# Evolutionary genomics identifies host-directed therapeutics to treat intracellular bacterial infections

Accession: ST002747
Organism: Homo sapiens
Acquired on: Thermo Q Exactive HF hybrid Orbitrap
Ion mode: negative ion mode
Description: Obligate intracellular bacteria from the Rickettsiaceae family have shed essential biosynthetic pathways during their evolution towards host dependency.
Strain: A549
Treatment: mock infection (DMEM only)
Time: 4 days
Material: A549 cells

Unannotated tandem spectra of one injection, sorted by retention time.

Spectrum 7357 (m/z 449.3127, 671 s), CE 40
Major (over 25%): 53.1948, 78.3894, 88.5218, 205.8550, 301.7787, 312.7269

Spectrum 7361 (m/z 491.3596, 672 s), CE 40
Major (over 25%): 53.7140, 57.1048, 62.0734, 62.6228, 85.6288, 99.1272, 100.6347, 134.7083, 301.8078

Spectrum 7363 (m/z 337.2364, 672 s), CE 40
Major (over 25%): 255.2332
Minor (up to 25%): 59.0130, 61.9034, 61.9077, 96.9591, 151.9156, 216.2544, 301.7866

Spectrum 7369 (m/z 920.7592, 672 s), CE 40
Major (over 25%): 72.9079, 145.1383, 180.9693, 218.9623, 308.7298, 508.3476, 588.2604, 607.3310, 742.6085

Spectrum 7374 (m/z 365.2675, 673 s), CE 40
Major (over 25%): 283.2646, 365.2688
Minor (up to 25%): 59.0126, 73.9300, 147.8426, 164.0539, 171.9166, 262.3054, 297.1516, 301.7846

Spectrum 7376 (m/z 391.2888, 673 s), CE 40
Major (over 25%): 59.0125
Minor (up to 25%): 301.8108, 331.2680

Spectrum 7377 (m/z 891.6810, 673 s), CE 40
Major (over 25%): 699.5614, 741.6055, 831.6619
Minor (up to 25%): 228.9387, 282.8247, 301.8045, 522.0397, 698.4125

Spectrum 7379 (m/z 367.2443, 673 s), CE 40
Major (over 25%): 61.9872, 71.0740, 82.8981, 202.9865, 301.7861

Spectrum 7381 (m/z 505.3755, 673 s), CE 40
Major (over 25%): 59.0125
Minor (up to 25%): 331.2697, 445.3536

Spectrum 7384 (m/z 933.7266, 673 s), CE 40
Major (over 25%): 741.6058, 873.7012
Minor (up to 25%): 102.9503, 105.0103, 265.9265, 301.8031, 433.2513, 540.3955, 599.1412

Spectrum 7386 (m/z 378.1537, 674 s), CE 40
Major (over 25%): 61.9870, 220.1467, 221.1544, 236.1045, 293.1762, 378.1535
Minor (up to 25%): 136.0878, 193.1592, 301.7892, 360.1410

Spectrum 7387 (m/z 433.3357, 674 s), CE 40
Major (over 25%): 59.0125
Minor (up to 25%): 183.0933, 244.0555, 296.8369, 299.1073, 301.8058, 351.2502, 351.9212

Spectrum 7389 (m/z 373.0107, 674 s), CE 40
Major (over 25%): 59.0125, 126.9995, 141.0159
Minor (up to 25%): 251.7385, 301.7829, 331.2696

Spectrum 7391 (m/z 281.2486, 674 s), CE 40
Major (over 25%): 281.2484
Minor (up to 25%): 70.3104

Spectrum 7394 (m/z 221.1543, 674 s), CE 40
Major (over 25%): 221.1541
Minor (up to 25%): 57.0840, 59.0127, 96.9587, 98.9606, 138.9993, 153.0157, 207.1384

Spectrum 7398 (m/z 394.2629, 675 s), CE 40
Major (over 25%): 59.0127, 61.9871, 309.1729
Minor (up to 25%): 196.8662, 312.1717, 326.1857

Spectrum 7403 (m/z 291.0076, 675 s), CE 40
Major (over 25%): 59.0126, 61.9872, 127.0001, 141.0160
Minor (up to 25%): 79.9562, 88.9529

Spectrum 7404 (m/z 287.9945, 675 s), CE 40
Major (over 25%): 59.0125
Minor (up to 25%): 61.9872, 103.9924, 116.9285, 149.8662, 158.9379, 203.9733, 227.9733

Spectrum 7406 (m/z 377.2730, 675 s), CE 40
Major (over 25%): 301.7934
Minor (up to 25%): 56.0830, 76.0872, 146.0794, 293.1140

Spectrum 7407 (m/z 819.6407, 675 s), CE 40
Major (over 25%): 301.7629, 301.8045, 627.5217, 759.6154
Minor (up to 25%): 121.9041, 154.9358, 315.3785, 592.9472, 609.5098

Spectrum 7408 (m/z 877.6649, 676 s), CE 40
Major (over 25%): 301.8033, 699.5601, 741.6050, 831.6520
Minor (up to 25%): 95.8542, 130.1332, 619.9935, 867.6750

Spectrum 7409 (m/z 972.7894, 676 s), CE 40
Major (over 25%): 94.0569, 109.0210, 301.7798, 318.6821, 409.0277, 473.0515, 511.9934, 768.1413

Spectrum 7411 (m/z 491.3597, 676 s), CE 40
Major (over 25%): 236.8735, 264.8849, 301.7950, 357.8472, 479.0819

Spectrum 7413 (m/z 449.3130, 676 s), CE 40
Major (over 25%): 98.0304, 110.9531, 143.0707, 164.9673, 217.0005, 301.7845

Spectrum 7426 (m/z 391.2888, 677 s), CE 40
Major (over 25%): 59.0126
Minor (up to 25%): 301.7955

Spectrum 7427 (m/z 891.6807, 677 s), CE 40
Major (over 25%): 699.5605, 741.6049, 831.6497
Minor (up to 25%): 62.0493, 95.8974, 301.7979, 323.9908

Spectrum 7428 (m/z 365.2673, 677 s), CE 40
Major (over 25%): 59.0125, 283.2639, 365.2671
Minor (up to 25%): 183.0119, 240.1690, 247.2086, 297.1529, 301.8055, 334.1350, 336.1537

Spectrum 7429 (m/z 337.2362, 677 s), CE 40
Major (over 25%): 255.2329
Minor (up to 25%): 59.0127, 61.0131, 61.9873, 96.9593, 107.9016, 209.1110, 230.8808, 301.7924, 337.2409

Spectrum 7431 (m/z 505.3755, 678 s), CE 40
Major (over 25%): 59.0125
Minor (up to 25%): 301.7817, 331.2675, 445.3518

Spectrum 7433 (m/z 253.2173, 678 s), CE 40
Major (over 25%): 253.2173
Minor (up to 25%): 248.8654
